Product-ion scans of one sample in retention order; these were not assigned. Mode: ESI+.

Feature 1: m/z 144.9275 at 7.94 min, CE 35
64.6295 [901]  67.4732 [933]  73.9907 [846]  83.1676 [805]  88.1443 [955]  96.1965 [894]  106.4802 [959]  115.3257 [916]  116.4031 [1000]  125.5927 [921]

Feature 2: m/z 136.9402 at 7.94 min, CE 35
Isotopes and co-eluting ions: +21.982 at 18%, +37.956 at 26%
81.0702 [1000]  84.9900 [481]  95.0858 [739]

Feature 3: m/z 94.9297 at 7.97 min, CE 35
51.1204 [755]  57.1319 [858]  66.8955 [1000]  72.3579 [857]  77.4953 [824]  84.3246 [761]

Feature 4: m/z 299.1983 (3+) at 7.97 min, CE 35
52.5128 [258]  65.7304 [180]  69.7308 [176]  69.9670 [173]  73.8884 [174]  80.0915 [174]  96.0302 [192]  105.5750 [172]  111.9573 [194]  117.0918 [185]  125.7923 [181]  140.8404 [194]  160.9024 [321]  176.8761 [1000]  214.2744 [181]  293.6714 [197]  311.7208 [199]  320.1583 [187]  508.1122 [198]  775.0004 [215]  843.2833 [248]

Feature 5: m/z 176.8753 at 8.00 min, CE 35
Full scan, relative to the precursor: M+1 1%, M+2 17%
56.1537 [214]  60.4382 [176]  68.3808 [177]  69.2140 [162]  72.4491 [161]  72.9624 [182]  80.6386 [186]  84.5443 [191]  108.7371 [155]  111.0796 [218]  156.5433 [211]  173.5491 [296]  176.8760 [1000]

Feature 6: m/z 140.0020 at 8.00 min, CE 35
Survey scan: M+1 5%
59.8076 [440]  62.5389 [405]  62.8934 [426]  69.0339 [1000]  70.4339 [406]  71.5803 [396]  93.3734 [496]  96.2859 [503]  127.2434 [470]

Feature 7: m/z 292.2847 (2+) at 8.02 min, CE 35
57.0703 [421]  59.0495 [1000]  71.0860 [528]  85.1016 [531]  99.1173 [32]  117.0916 [229]  135.1021 [174]  141.1643 [46]  160.9017 [52]  176.8758 [48]  275.2589 [47]

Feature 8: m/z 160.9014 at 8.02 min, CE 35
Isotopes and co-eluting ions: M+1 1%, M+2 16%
117.9312 [212]  123.1256 [211]  132.0347 [185]  160.9021 [1000]

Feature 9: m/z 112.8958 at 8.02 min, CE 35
50.0123 [728]  50.0364 [671]  78.9120 [642]  100.0092 [677]  112.8961 [1000]

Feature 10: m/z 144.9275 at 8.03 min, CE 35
54.9311 [882]  56.7394 [726]  57.5106 [801]  64.5983 [867]  65.4562 [1000]  85.8713 [921]  117.1705 [822]  120.7900 [914]  121.8232 [832]  122.2465 [794]

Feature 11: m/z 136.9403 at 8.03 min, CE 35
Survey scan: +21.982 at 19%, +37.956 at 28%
64.9261 [346]  73.9027 [357]  81.0703 [1000]  119.0358 [621]

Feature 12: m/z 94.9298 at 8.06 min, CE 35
75.0540 [654]  94.9300 [1000]

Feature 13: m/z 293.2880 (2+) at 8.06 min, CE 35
51.2091 [71]  55.2348 [74]  57.0702 [427]  58.0734 [114]  59.0495 [1000]  60.0528 [279]  66.4893 [75]  71.0858 [351]  71.7830 [78]  72.0891 [138]  77.3714 [86]  84.0262 [75]  85.1015 [341]  86.1049 [177]  102.0111 [79]  104.9690 [86]  111.5630 [69]  112.8960 [74]  115.4132 [90]  117.0914 [215]  135.1021 [142]  144.0308 [82]  144.1329 [79]  149.0239 [507]  160.9020 [237]  176.8759 [207]  234.8814 [90]  268.8067 [82]  276.2621 [87]  300.8655 [87]

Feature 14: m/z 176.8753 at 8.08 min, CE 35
51.2761 [154]  52.5898 [157]  57.0971 [146]  57.8888 [141]  91.4519 [137]  91.5407 [142]  122.1707 [152]  176.8759 [1000]

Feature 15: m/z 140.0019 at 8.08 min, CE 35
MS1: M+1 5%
50.9261 [767]  52.9396 [759]  69.0338 [1000]  106.0611 [735]  132.8560 [740]

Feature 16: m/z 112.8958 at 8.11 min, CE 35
59.6473 [587]  66.6167 [558]  71.4616 [560]  75.9493 [597]  86.6300 [540]  112.8960 [1000]

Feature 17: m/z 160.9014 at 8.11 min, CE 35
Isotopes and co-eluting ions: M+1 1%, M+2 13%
55.3437 [241]  63.8607 [226]  68.6450 [261]  76.2554 [240]  100.0240 [251]  160.9017 [1000]

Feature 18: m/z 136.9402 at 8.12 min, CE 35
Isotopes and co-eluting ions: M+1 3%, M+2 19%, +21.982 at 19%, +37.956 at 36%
81.0703 [1000]  82.1053 [432]  112.8696 [458]

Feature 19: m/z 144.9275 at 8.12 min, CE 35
57.0079 [800]  63.0139 [1000]  67.0938 [753]  71.9233 [900]  76.8896 [897]  108.8984 [956]  144.9275 [810]

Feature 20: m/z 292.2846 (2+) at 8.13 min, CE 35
57.0703 [256]  59.0495 [1000]  69.0702 [41]  71.0860 [751]  83.0859 [51]  85.1017 [720]  99.1171 [56]  117.0916 [371]  135.1021 [242]  141.1645 [48]  160.9020 [90]  173.5348 [37]  176.8762 [46]  275.2588 [84]

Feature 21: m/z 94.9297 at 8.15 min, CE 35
75.0306 [965]  85.0192 [979]  94.9300 [1000]

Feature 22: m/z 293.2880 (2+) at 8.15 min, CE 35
50.9238 [68]  51.4638 [69]  57.0702 [473]  58.0735 [83]  59.0495 [1000]  60.0527 [287]  61.9561 [75]  66.6655 [69]  67.5056 [80]  71.0859 [410]  72.0892 [202]  72.8570 [73]  73.7090 [85]  74.1235 [93]  79.8289 [76]  85.1016 [439]  86.1048 [205]  89.2568 [80]  115.2009 [88]  116.0153 [74]  117.0909 [117]  118.0944 [114]  126.9359 [74]  135.1023 [97]  149.0236 [430]  160.9019 [216]  164.6625 [76]  173.5464 [95]  176.8757 [252]  276.2627 [96]  299.3403 [80]  330.0036 [79]  585.4988 [82]

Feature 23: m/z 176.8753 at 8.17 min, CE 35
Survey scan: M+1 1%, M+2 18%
53.9754 [141]  126.9362 [139]  138.1623 [136]  176.8761 [1000]

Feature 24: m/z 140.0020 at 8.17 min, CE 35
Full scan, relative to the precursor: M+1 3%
60.0455 [679]  69.0339 [1000]  136.0897 [690]

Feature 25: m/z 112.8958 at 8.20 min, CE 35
70.0745 [605]  106.9301 [615]  112.8960 [1000]

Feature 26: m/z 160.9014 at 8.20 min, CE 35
58.2110 [218]  62.6084 [239]  63.5642 [226]  66.1503 [233]  137.4035 [266]  144.2427 [242]  160.9017 [1000]

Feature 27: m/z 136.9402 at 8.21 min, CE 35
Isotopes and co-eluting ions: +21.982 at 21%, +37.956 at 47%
55.0245 [429]  58.0344 [526]  70.0311 [418]  79.0997 [471]  81.0702 [1000]  92.0247 [563]  119.0357 [571]

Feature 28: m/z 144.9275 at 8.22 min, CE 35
50.4094 [1000]  64.2243 [843]  103.3062 [859]  137.2129 [958]

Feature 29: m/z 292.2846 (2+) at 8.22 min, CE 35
57.0703 [271]  59.0495 [1000]  69.0701 [46]  71.0860 [739]  83.0859 [50]  85.1017 [727]  97.1014 [30]  99.1171 [50]  117.0915 [269]  135.1022 [231]  141.1644 [30]  160.9018 [79]  176.8758 [64]  275.2591 [95]

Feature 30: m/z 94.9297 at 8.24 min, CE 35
55.0620 [806]  83.9279 [742]  94.9301 [1000]

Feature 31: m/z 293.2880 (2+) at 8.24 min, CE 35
52.9559 [76]  57.0701 [349]  58.0735 [186]  59.0495 [1000]  60.0527 [243]  62.4949 [86]  65.2141 [97]  71.0860 [590]  72.0891 [215]  78.6100 [90]  85.1017 [366]  86.1049 [187]  88.7756 [83]  110.6616 [73]  117.0914 [209]  118.0947 [100]  133.7049 [79]  135.1022 [138]  149.0241 [552]  156.5043 [87]  159.5137 [83]  160.9017 [284]  176.8759 [260]  273.7757 [88]  468.6967 [88]  561.7513 [91]

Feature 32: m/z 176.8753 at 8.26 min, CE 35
61.3799 [143]  61.4789 [144]  69.1802 [149]  75.1465 [141]  107.8311 [171]  116.0178 [134]  130.2457 [154]  142.9449 [160]  144.6082 [184]  173.3081 [133]  173.5154 [141]  176.8757 [1000]

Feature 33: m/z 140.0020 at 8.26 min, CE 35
69.0338 [1000]  75.0129 [551]  78.1746 [437]  104.5296 [510]

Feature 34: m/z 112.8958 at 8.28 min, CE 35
70.5205 [877]  97.6616 [942]  100.4849 [1000]

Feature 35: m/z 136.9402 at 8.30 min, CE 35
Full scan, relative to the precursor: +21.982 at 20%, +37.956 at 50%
81.0702 [929]  94.0402 [653]  95.0860 [1000]  108.1216 [552]  109.8766 [562]  119.0356 [586]

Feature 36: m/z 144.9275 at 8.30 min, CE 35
52.7831 [761]  69.2812 [968]  70.3667 [812]  75.1771 [918]  97.3768 [1000]  122.9636 [751]

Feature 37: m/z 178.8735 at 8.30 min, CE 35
59.9129 [431]  70.9728 [455]  88.0218 [1000]  93.0216 [436]  94.9985 [427]  167.1490 [434]  178.8738 [905]

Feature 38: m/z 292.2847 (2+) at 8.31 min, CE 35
57.0703 [420]  59.0495 [1000]  69.0702 [33]  71.0860 [522]  85.1017 [511]  99.1171 [50]  117.0915 [209]  135.1021 [144]  160.9020 [49]  275.2592 [52]

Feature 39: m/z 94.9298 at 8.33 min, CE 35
53.8414 [1000]  61.5260 [801]  74.6786 [829]  77.8496 [866]  86.1418 [828]

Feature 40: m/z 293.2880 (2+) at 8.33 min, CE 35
54.5276 [74]  57.0703 [515]  57.4465 [102]  58.0736 [143]  59.0496 [1000]  60.0528 [217]  63.4826 [77]  68.9806 [67]  71.0860 [433]  71.7874 [66]  72.0892 [102]  76.0613 [69]  85.1017 [404]  86.1050 [129]  103.6513 [76]  117.0914 [154]  117.3581 [70]  118.0948 [114]  135.1023 [105]  136.1052 [122]  136.4282 [83]  149.0240 [376]  160.9019 [247]  164.0402 [92]  173.5469 [229]  176.8760 [206]  185.7665 [80]  232.8902 [76]  282.9535 [82]  307.7474 [75]

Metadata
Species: Vibrio cholerae
MS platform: Thermo Fusion Orbitrap
Study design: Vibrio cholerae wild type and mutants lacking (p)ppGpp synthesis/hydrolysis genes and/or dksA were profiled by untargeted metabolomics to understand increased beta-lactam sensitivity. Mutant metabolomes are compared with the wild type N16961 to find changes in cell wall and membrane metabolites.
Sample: method: hilic pos; strain: N16961 background; material: bacterial cells; factor: mutanat; sample source: Bacterial origin
Study: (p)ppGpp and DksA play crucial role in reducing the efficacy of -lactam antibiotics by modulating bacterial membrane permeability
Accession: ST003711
